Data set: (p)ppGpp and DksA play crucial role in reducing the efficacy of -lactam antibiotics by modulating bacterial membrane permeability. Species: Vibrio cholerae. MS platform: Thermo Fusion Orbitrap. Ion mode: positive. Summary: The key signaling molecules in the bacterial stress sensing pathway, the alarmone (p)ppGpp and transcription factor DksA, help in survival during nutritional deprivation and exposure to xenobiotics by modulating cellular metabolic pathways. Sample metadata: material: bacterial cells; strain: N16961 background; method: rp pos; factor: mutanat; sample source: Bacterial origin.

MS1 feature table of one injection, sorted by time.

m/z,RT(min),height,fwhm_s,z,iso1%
239.0762,6.34,4.5e3,20,-,-
164.9795,6.34,4.3e3,21,-,-
226.0976,6.34,4.0e3,11,-,-
169.0472,6.34,3.9e3,23,-,-
143.0816,6.34,3.2e3,14,-,-
150.0059,6.37,5.1e3,30,-,-
137.0597,6.37,4.5e3,37,-,-
224.0670,6.37,4.5e3,41,-,-
164.1363,6.37,4.4e3,16,-,-
241.1799,6.37,4.4e3,14,-,-
191.1430,6.37,4.2e3,16,-,-
203.1431,6.37,3.9e3,20,-,-
292.2200,6.37,3.6e3,25,-,-
141.0911,6.40,1.3e4,92,-,-
214.0897,6.40,6.9e3,216,-,-
169.0859,6.40,6.1e3,80,-,-
125.1326,6.40,5.2e3,50,-,-
215.0663,6.40,4.3e3,14,-,-
212.0529,6.40,3.7e3,23,-,-
173.1537,6.40,3.1e3,12,-,-
418.0512,6.43,2.1e4,9,-,-
834.0913,6.43,1.6e4,9,-,-
428.5406,6.43,1.0e4,7,-,-
149.9974,6.43,8.7e3,153,-,-
391.1978,6.43,6.4e3,7,-,-
181.0020,6.43,6.2e3,158,-,-
195.1220,6.43,5.7e3,18,-,-
299.1984,6.43,4.8e3,52,-,-
112.0758,6.43,4.1e3,16,-,-
159.9823,6.43,3.9e3,20,-,-
284.9287,6.43,3.9e3,20,-,-
348.1595,6.46,6.4e3,167,-,-
110.1046,6.46,4.8e3,48,-,-
191.1795,6.46,4.8e3,21,-,-
222.1125,6.46,3.8e3,35,-,-
265.1547,6.49,1.8e4,7,-,-
195.0877,6.49,1.5e4,537,-,-
259.2268,6.49,7.1e3,200,-,-
129.0545,6.49,5.5e3,46,-,-
281.2476,6.49,5.2e3,85,-,-
